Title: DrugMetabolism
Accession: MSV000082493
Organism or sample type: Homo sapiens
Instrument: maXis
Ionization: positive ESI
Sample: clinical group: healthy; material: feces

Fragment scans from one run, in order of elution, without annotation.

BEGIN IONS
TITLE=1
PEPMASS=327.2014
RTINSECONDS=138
87.038 7
89.055 83
90.059 6
131.027 9
133.083 84
134.090 5
177.110 34
178.115 17
221.134 11
239.146 19
283.174 6
289.101 6
303.297 6
327.204 100
END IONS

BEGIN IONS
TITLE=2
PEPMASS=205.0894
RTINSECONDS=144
104.099 6
139.046 10
149.061 7
162.055 14
169.083 11
180.974 6
182.097 7
183.082 13
186.957 6
187.101 6
188.999 6
189.044 6
195.058 7
205.089 100
END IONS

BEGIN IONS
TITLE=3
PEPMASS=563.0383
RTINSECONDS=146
81.028 10
293.014 100
294.015 10
295.162 7
311.021 8
337.100 11
358.188 8
387.132 9
458.980 7
474.020 8
480.757 7
481.261 13
483.916 10
488.263 9
END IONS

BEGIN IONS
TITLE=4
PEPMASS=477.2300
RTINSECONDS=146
136.070 4
209.086 5
271.029 8
285.000 4
294.998 5
319.745 4
354.029 5
391.001 5
399.904 6
414.056 4
458.174 4
468.126 5
475.090 6
477.230 100
END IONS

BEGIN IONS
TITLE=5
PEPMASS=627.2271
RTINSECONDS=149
176.039 9
209.082 10
283.156 8
388.110 7
390.150 8
449.668 9
478.987 7
495.954 7
542.000 7
610.837 8
623.030 18
624.033 100
625.046 21
627.231 54
END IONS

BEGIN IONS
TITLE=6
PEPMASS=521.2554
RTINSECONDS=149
147.068 2
210.119 3
265.094 3
337.115 4
372.060 2
427.047 3
466.228 2
505.200 2
508.882 2
510.747 3
513.721 3
519.208 3
519.295 3
521.256 100
END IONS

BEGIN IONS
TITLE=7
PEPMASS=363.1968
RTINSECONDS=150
125.057 6
133.050 6
161.064 6
165.089 6
227.051 6
231.075 8
287.051 5
301.126 7
305.097 8
326.118 6
330.997 6
331.141 6
332.834 6
363.199 100
END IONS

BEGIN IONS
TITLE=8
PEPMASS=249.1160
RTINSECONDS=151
109.096 8
129.049 8
132.053 7
163.027 6
174.068 7
183.078 7
195.110 6
206.099 9
220.111 9
225.057 7
227.102 23
228.102 9
233.120 6
249.117 100
END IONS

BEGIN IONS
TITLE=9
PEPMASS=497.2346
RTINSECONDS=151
116.067 11
198.087 9
253.106 13
337.108 11
359.972 11
373.046 10
426.020 10
465.189 10
485.140 10
488.706 10
489.256 12
490.569 11
495.241 38
497.238 100
END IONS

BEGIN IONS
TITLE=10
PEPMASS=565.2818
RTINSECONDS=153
142.049 1
264.072 1
324.166 1
337.106 5
338.104 2
365.083 3
409.103 2
418.687 1
430.138 1
503.277 1
527.168 2
562.262 2
563.129 5
565.282 100
END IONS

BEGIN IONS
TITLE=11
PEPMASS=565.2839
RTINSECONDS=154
133.086 5
189.102 3
247.022 3
280.186 3
337.107 10
338.110 4
422.872 3
503.303 7
516.681 3
545.265 4
562.227 6
563.135 13
563.174 6
565.283 100
END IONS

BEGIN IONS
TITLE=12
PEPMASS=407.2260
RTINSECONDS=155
180.100 6
197.040 4
215.109 5
221.069 5
287.187 4
327.145 5
339.116 5
349.200 5
352.029 5
354.111 5
391.123 5
392.956 6
405.156 4
407.226 100
END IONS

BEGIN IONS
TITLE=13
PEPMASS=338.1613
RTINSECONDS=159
165.062 8
182.079 10
194.116 9
236.055 9
238.140 8
270.070 11
285.872 10
287.024 11
309.171 12
310.990 13
315.048 16
335.148 10
336.156 10
338.161 100
END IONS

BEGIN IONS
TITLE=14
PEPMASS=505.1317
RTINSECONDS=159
163.091 8
180.100 9
181.047 8
226.854 9
261.000 9
263.145 10
285.062 9
324.210 11
373.131 10
463.091 9
489.244 10
492.678 10
503.248 10
505.130 100
END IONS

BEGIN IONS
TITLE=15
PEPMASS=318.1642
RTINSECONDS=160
75.040 7
126.097 7
150.054 9
150.077 7
161.044 6
166.065 5
250.984 5
295.089 5
301.098 5
306.874 6
308.107 6
316.153 12
316.219 10
318.165 100
END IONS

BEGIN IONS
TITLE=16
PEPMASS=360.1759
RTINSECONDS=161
132.016 4
164.074 4
167.068 7
179.029 4
193.018 4
233.150 4
237.083 5
277.119 4
307.176 3
313.160 5
319.052 4
323.138 4
336.157 5
360.177 100
END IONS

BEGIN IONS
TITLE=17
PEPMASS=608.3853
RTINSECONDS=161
116.066 29
133.088 25
177.112 44
277.126 30
291.119 37
337.109 47
365.133 46
445.784 34
448.653 27
484.183 26
545.073 39
591.358 34
606.259 36
608.390 100
END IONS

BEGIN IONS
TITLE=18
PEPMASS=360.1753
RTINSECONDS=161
157.063 7
158.126 7
162.987 8
179.035 10
183.063 18
227.982 7
249.053 7
293.102 8
298.998 7
299.058 9
336.111 7
358.121 7
358.161 7
360.179 100
END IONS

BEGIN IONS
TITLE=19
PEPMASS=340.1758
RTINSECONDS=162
163.063 4
167.069 6
173.083 4
180.913 4
194.121 3
237.103 4
251.088 3
268.130 4
292.068 4
320.087 4
320.127 5
337.665 3
338.105 31
340.179 100
END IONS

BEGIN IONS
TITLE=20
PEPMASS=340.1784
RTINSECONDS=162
105.028 3
124.075 4
132.090 3
144.050 4
163.079 8
164.083 3
240.167 4
267.071 3
304.126 3
325.096 3
337.105 3
337.671 4
338.109 20
340.178 100
END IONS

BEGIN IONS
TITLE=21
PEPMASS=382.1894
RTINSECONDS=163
155.064 2
233.059 2
275.154 3
291.954 3
350.202 2
365.195 2
366.793 2
371.198 3
376.219 2
379.685 4
380.150 3
380.179 4
380.244 4
382.189 100
END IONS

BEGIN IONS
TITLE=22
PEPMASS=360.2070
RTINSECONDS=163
89.054 100
105.034 49
115.036 51
133.080 68
144.075 41
163.072 54
183.078 51
210.120 56
218.993 44
263.129 42
285.098 54
327.720 44
329.181 49
333.153 73
END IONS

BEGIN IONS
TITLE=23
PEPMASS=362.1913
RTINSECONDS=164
89.054 5
107.046 3
126.089 2
181.096 3
232.122 3
271.125 3
298.986 3
311.096 3
319.102 4
351.174 2
358.175 3
359.686 5
360.180 5
362.191 100
END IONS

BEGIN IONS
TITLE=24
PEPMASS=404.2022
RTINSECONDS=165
133.084 2
163.073 2
212.071 2
230.112 2
250.110 2
310.105 2
363.222 2
367.307 2
387.170 2
387.201 2
393.214 4
401.694 4
402.201 2
404.203 100
END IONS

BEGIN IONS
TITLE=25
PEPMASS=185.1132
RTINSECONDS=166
90.051 4
115.008 5
127.091 10
145.100 12
146.959 4
156.031 3
160.967 4
161.081 4
163.117 5
168.106 4
185.116 100
END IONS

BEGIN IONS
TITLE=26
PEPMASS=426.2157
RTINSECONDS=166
177.097 1
249.130 1
285.167 2
303.164 1
353.210 1
391.202 1
398.120 1
404.116 1
407.204 1
415.219 3
416.091 1
423.707 6
424.176 2
426.216 100
END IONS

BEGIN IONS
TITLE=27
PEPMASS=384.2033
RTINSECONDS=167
232.126 6
257.144 6
264.089 6
267.102 6
308.118 6
322.128 6
323.134 6
325.119 6
349.187 6
357.038 9
365.081 8
365.847 7
382.190 11
384.204 100
END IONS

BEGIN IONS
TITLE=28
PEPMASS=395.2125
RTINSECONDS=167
89.059 34
133.080 67
144.076 100
166.085 44
177.066 27
177.111 59
188.099 71
243.107 26
272.124 83
281.107 23
299.109 27
299.136 23
335.201 30
393.185 57
END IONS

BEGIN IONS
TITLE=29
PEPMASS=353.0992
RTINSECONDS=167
117.080 9
132.099 13
132.985 8
151.073 8
162.082 11
187.107 10
193.035 10
211.091 9
218.105 10
245.157 9
268.096 28
319.097 14
351.177 31
353.095 100
END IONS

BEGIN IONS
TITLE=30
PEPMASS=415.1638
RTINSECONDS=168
172.031 5
189.034 6
209.067 6
227.057 9
239.120 5
245.068 34
263.035 7
263.080 62
291.142 6
315.205 6
343.042 5
363.170 6
404.227 5
415.166 100
END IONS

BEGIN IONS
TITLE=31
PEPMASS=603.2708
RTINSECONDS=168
180.103 4
245.070 14
263.079 18
291.163 5
305.188 5
331.173 3
415.086 3
415.163 100
416.160 25
417.168 5
440.159 3
512.178 3
567.301 8
600.340 3
END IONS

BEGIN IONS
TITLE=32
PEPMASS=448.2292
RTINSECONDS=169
89.055 4
133.083 5
173.089 3
196.085 4
245.069 4
274.138 4
332.155 4
415.158 6
437.237 6
437.746 4
438.259 4
445.732 5
446.226 9
448.230 100
END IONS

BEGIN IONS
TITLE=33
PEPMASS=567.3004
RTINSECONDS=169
133.084 23
177.080 5
195.110 5
199.090 10
331.182 7
337.106 10
437.184 5
475.316 5
556.304 7
556.797 5
564.296 18
564.793 14
565.295 11
567.299 100
END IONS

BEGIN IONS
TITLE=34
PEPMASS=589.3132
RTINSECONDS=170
89.057 2
133.082 3
177.107 2
327.205 2
337.108 3
375.196 2
393.211 2
578.319 6
578.820 5
579.325 3
586.303 17
586.809 6
587.312 6
589.313 100
END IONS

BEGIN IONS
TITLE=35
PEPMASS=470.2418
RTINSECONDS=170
84.041 3
133.081 5
169.079 4
195.126 4
252.123 4
267.055 5
275.078 3
424.157 4
434.168 4
435.215 6
450.841 4
467.232 9
468.312 6
470.240 100
END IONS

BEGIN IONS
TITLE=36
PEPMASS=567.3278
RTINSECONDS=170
133.083 100
157.081 53
177.114 39
184.068 36
327.199 43
337.110 37
360.214 38
403.217 37
415.195 36
467.236 30
477.110 36
499.135 31
564.290 35
565.331 61
END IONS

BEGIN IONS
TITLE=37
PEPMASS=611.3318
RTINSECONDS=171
89.056 3
133.082 3
177.108 3
343.165 2
345.184 2
470.268 5
486.256 5
600.340 2
600.835 2
608.316 8
608.827 7
609.320 8
609.825 3
611.329 100
END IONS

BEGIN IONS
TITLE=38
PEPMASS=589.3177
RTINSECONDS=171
89.055 10
133.084 25
155.058 5
177.108 14
199.095 5
283.169 6
327.201 5
337.109 5
393.213 5
586.307 10
586.807 8
587.156 4
587.311 6
589.310 100
END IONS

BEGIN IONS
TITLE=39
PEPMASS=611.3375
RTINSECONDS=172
89.056 2
133.083 6
177.108 5
345.180 9
470.264 13
471.265 4
472.279 3
486.264 7
487.260 5
600.843 2
608.313 10
608.819 9
609.319 8
611.336 100
END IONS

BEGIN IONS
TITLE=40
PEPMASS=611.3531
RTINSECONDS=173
89.054 39
133.082 100
177.111 78
239.152 19
244.128 21
306.163 19
327.204 17
470.269 63
471.275 23
486.254 30
600.331 21
608.814 48
609.295 43
609.317 56
END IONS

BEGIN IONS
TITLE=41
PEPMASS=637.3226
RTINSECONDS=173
133.083 2
271.141 2
343.165 12
344.174 32
345.175 5
469.257 12
470.261 2
512.242 5
513.238 2
633.838 8
634.342 6
634.843 2
635.347 1
637.323 100
END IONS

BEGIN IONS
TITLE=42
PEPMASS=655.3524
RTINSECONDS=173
89.056 5
133.082 5
270.150 2
337.103 3
338.106 4
393.212 2
481.265 2
623.858 2
644.358 4
644.857 3
652.341 16
652.842 6
653.348 5
655.351 100
END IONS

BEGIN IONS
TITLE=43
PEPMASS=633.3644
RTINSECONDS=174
89.054 17
133.084 16
155.066 6
177.107 14
265.165 6
285.160 10
343.165 47
344.172 100
345.166 6
469.254 30
470.265 11
512.235 16
630.325 23
630.836 10
END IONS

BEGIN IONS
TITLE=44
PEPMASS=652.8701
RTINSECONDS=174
89.055 11
133.080 16
177.111 50
243.121 20
261.131 13
330.189 11
337.105 100
338.107 51
339.115 13
349.184 13
419.232 11
644.355 43
644.861 60
650.307 12
END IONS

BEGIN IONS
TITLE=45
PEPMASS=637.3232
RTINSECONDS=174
89.055 2
243.129 1
285.158 2
343.164 8
344.172 31
345.180 4
469.257 5
470.263 2
512.236 4
513.242 3
633.846 4
634.360 2
635.320 2
637.323 100
END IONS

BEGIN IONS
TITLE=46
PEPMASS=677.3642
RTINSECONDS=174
133.082 4
337.107 3
365.133 5
393.208 3
419.224 2
525.291 3
652.350 2
666.378 6
666.889 5
667.362 3
674.354 11
674.863 12
675.358 9
677.363 100
END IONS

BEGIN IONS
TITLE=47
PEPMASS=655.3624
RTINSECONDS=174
89.052 8
133.082 10
177.109 15
221.136 8
287.146 7
331.171 5
337.103 7
338.110 6
393.206 4
644.365 8
652.338 18
652.854 15
653.343 8
655.355 100
END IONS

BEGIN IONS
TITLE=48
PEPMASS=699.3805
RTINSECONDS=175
89.054 7
129.051 4
133.083 6
177.113 7
221.137 3
375.197 3
643.994 4
660.288 3
666.370 3
696.367 13
696.866 7
696.897 5
697.381 6
699.381 100
END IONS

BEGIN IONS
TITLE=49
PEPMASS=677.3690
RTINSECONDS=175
89.055 5
133.082 9
177.110 5
243.119 3
261.133 3
349.182 3
365.135 4
366.137 3
481.269 3
666.373 6
674.353 14
674.873 10
675.357 6
677.363 100
END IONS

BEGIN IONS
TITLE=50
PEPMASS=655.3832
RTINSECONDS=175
89.054 27
133.082 100
177.106 49
178.110 27
221.140 27
283.181 41
287.144 27
329.186 22
337.104 74
338.109 31
339.110 34
349.168 22
441.253 23
644.359 33
END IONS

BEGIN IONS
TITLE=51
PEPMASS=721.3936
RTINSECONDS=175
89.053 8
133.081 13
155.067 5
177.108 10
221.140 12
349.177 6
525.292 5
710.891 6
718.401 10
718.888 14
719.388 17
719.430 8
719.874 5
721.393 100
END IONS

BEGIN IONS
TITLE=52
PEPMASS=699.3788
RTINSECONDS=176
89.055 6
133.083 12
155.066 3
287.147 3
331.175 4
437.236 3
688.387 9
688.881 5
689.408 3
696.367 20
696.856 7
696.908 4
697.375 9
699.377 100
END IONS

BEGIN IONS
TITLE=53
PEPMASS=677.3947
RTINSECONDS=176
89.058 49
133.082 100
134.083 21
221.136 27
337.080 19
365.131 31
479.264 23
505.672 20
614.245 19
633.880 25
667.376 19
674.352 46
674.861 32
675.366 26
END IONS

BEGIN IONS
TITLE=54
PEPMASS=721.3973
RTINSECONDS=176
89.056 5
133.083 8
177.112 4
305.157 2
349.180 2
375.196 2
710.397 8
710.900 3
711.400 2
718.385 16
718.885 23
719.387 10
719.885 2
721.390 100
END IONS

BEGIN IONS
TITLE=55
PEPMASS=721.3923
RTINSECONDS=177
87.038 5
89.055 4
133.083 10
177.109 4
283.171 2
481.264 3
710.403 4
710.905 7
711.389 2
718.379 8
718.900 13
719.402 4
719.878 9
721.390 100
END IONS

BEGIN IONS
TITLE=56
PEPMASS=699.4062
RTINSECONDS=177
89.055 67
95.044 25
133.082 100
221.132 40
221.158 24
283.173 27
337.101 24
371.219 26
415.256 24
503.328 23
688.394 45
696.364 72
696.873 28
697.369 72
END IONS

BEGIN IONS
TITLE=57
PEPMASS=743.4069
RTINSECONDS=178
89.055 7
133.080 4
177.109 3
221.140 2
393.208 3
416.257 2
419.221 3
437.244 2
732.403 5
732.915 5
740.396 14
740.893 12
741.430 5
743.405 100
END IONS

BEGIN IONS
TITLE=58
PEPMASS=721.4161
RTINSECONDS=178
133.077 83
175.098 32
177.109 96
221.137 31
241.138 30
309.200 26
331.169 32
359.101 29
664.215 36
698.726 33
718.378 57
718.899 100
719.384 39
719.891 39
END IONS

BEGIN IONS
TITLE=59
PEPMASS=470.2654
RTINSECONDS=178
84.085 2
166.087 5
180.098 8
182.092 3
261.108 6
285.158 4
344.173 3
345.181 35
346.186 10
350.170 4
449.165 2
467.289 3
468.194 5
470.265 100
END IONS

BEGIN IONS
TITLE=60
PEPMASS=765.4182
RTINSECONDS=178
89.055 4
133.081 7
177.104 3
271.073 3
375.209 3
754.433 7
754.932 2
755.440 3
762.408 8
762.932 16
763.247 3
763.437 16
763.905 2
765.417 100
END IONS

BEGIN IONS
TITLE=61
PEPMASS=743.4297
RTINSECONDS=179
89.054 69
133.084 63
175.091 42
177.116 46
221.136 53
239.148 43
284.182 36
375.209 47
482.226 37
732.922 36
740.388 48
740.923 100
741.406 60
741.927 46
END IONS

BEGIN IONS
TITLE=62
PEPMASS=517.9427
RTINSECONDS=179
133.084 7
144.074 9
145.959 6
177.115 9
216.077 18
287.150 7
305.158 10
335.829 6
377.121 10
393.204 12
482.266 10
515.940 37
516.273 40
517.941 100
END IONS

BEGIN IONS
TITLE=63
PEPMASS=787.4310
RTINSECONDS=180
89.053 5
133.085 11
175.086 4
177.112 10
186.092 4
525.292 4
668.390 6
776.441 9
776.939 12
784.418 11
784.917 24
785.428 14
785.455 15
787.429 100
END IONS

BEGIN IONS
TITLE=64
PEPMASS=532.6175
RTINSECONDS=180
133.084 23
177.111 18
180.100 14
349.178 19
382.192 8
384.117 11
393.234 10
452.721 9
485.243 8
496.264 8
525.298 12
530.611 61
530.947 38
532.616 100
END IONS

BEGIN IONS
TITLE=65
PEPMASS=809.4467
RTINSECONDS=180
89.059 6
91.067 5
133.082 11
261.130 8
303.173 5
338.687 7
430.140 5
456.341 5
806.428 26
806.923 11
806.970 14
807.431 21
807.943 7
809.449 100
END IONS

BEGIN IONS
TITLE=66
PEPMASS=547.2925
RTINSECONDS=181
89.056 24
133.085 36
177.113 10
233.064 8
328.210 7
337.105 29
437.231 8
481.266 8
482.268 12
486.188 8
526.299 8
545.286 50
545.618 54
547.292 100
END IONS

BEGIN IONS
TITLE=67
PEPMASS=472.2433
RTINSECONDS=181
168.100 26
180.100 77
181.101 16
225.184 16
303.171 100
304.169 29
347.160 84
348.154 16
413.031 11
413.073 12
446.468 13
464.844 11
470.267 14
472.244 83
END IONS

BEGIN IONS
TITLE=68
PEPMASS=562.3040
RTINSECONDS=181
89.053 29
133.084 30
349.174 17
359.163 16
437.228 15
481.276 19
544.198 17
553.280 22
554.629 18
559.325 22
559.964 83
560.294 100
560.632 32
562.300 87
END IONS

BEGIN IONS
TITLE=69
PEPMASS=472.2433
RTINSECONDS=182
168.099 10
180.100 51
181.103 15
212.132 8
293.186 10
295.083 11
303.173 41
304.175 15
306.190 8
347.161 100
348.164 10
411.203 8
451.169 8
472.245 78
END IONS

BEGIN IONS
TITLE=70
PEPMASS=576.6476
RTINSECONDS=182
87.040 13
89.054 12
133.086 24
261.108 12
305.155 16
308.149 12
393.188 13
420.236 15
554.743 14
569.316 15
569.980 23
574.643 36
574.969 62
576.643 100
END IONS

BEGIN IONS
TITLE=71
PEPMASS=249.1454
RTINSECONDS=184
99.077 7
129.038 6
225.040 7
236.116 8
249.147 100
END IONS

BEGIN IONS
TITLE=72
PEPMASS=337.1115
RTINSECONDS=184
83.079 5
126.087 7
192.063 2
218.074 2
254.043 2
255.106 3
264.111 4
272.078 3
325.145 9
326.158 100
326.658 38
327.165 4
335.181 3
END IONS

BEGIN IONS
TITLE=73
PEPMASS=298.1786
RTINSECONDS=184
83.082 40
126.088 100
127.089 11
166.084 18
180.087 6
196.101 5
213.132 8
252.129 4
268.173 14
270.140 7
272.148 6
285.159 13
289.168 4
298.177 56
END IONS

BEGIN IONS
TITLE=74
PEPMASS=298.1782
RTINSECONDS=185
83.081 42
126.089 100
127.092 14
166.085 11
173.009 4
180.107 4
197.116 5
202.096 4
225.136 5
232.102 4
268.166 5
272.150 6
285.160 15
298.177 77
END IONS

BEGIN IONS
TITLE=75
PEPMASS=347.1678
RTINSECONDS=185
108.086 7
126.090 9
177.038 7
202.084 9
205.135 7
295.116 7
296.143 7
317.155 10
326.157 100
326.658 19
327.155 8
334.143 10
345.176 12
347.172 8
END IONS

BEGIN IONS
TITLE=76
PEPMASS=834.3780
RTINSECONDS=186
133.077 7
146.092 6
180.101 100
181.103 14
305.156 9
305.189 49
306.190 13
307.183 7
313.181 6
513.972 6
530.193 39
531.200 22
744.596 7
832.386 5
END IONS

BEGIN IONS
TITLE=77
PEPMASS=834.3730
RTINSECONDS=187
180.100 100
181.101 10
206.080 3
247.120 3
305.186 56
306.185 8
530.198 51
531.199 19
532.198 3
590.854 3
684.599 3
779.154 3
831.500 3
834.377 31
END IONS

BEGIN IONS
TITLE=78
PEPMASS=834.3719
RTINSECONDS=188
180.100 100
181.104 12
305.187 85
306.183 17
485.159 5
530.193 57
531.199 12
532.186 6
595.353 5
725.037 5
754.567 5
769.546 7
818.222 6
834.363 36
END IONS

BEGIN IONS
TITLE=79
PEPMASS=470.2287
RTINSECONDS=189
233.175 8
249.121 9
275.160 11
318.131 15
345.144 100
346.148 22
347.147 8
351.140 7
353.256 13
369.966 8
389.234 8
447.224 8
451.174 9
470.226 35
END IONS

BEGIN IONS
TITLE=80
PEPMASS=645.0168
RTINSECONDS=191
180.105 41
308.119 41
328.198 48
337.096 45
338.134 48
432.091 41
455.241 43
466.217 49
478.165 44
489.679 44
518.271 51
643.023 51
643.325 51
645.014 100
END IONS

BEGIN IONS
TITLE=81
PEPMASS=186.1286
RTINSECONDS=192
75.020 8
95.009 7
102.924 8
127.088 8
128.943 6
143.093 7
143.954 6
145.100 27
155.973 7
159.955 6
162.997 7
163.114 100
181.125 49
186.126 29
END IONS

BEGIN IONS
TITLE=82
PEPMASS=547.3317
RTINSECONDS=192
123.075 11
180.099 14
237.103 10
271.140 13
272.147 12
298.166 19
337.104 20
341.161 11
390.114 11
417.753 12
421.216 11
422.244 47
545.306 18
547.332 100
END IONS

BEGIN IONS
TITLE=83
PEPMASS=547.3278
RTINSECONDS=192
166.084 7
180.108 13
210.114 9
229.109 7
272.150 7
299.180 7
337.105 29
338.097 7
412.938 7
422.243 29
502.202 9
545.238 12
545.310 11
547.328 100
END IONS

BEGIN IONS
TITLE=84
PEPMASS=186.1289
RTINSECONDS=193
79.015 11
93.031 10
105.931 10
117.069 9
127.089 11
134.955 8
144.990 14
159.970 8
163.077 12
163.112 100
164.120 11
181.126 48
182.125 8
186.128 16
END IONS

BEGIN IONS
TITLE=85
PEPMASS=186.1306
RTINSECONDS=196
75.016 10
107.046 10
127.089 9
145.105 19
153.047 7
153.954 6
161.967 7
163.086 9
163.113 100
163.962 6
164.115 11
165.120 8
167.111 7
181.126 23
END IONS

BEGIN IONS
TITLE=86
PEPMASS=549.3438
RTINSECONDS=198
148.113 3
228.150 3
283.185 3
293.188 6
299.178 8
301.190 9
302.190 6
337.103 11
423.248 5
424.256 28
425.260 8
426.277 22
547.318 8
549.344 100
END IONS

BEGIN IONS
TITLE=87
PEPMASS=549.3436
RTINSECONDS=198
227.159 2
299.175 9
300.180 21
301.184 9
304.186 2
337.105 8
424.258 13
425.265 10
426.224 2
426.268 12
427.279 3
547.272 2
547.323 6
549.342 100
END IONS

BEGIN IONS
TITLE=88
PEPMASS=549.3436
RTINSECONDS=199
241.159 1
242.168 1
271.142 1
285.167 1
299.175 12
300.182 25
301.187 5
302.187 1
424.259 4
425.267 10
426.269 4
427.276 1
547.328 1
549.343 100
END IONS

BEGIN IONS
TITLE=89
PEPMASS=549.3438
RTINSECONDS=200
180.097 1
241.167 1
299.177 14
300.182 32
301.187 5
302.197 1
337.105 2
407.256 1
424.259 5
425.266 12
426.273 6
547.269 1
547.337 2
549.344 100
END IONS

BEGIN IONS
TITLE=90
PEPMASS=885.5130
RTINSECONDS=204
180.099 8
212.134 6
261.111 19
343.163 6
427.185 6
468.251 10
470.229 5
533.613 5
542.639 5
593.331 30
760.427 13
853.494 5
883.506 16
885.510 100
END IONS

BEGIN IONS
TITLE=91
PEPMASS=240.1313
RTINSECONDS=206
105.029 23
117.088 12
163.073 100
164.076 8
END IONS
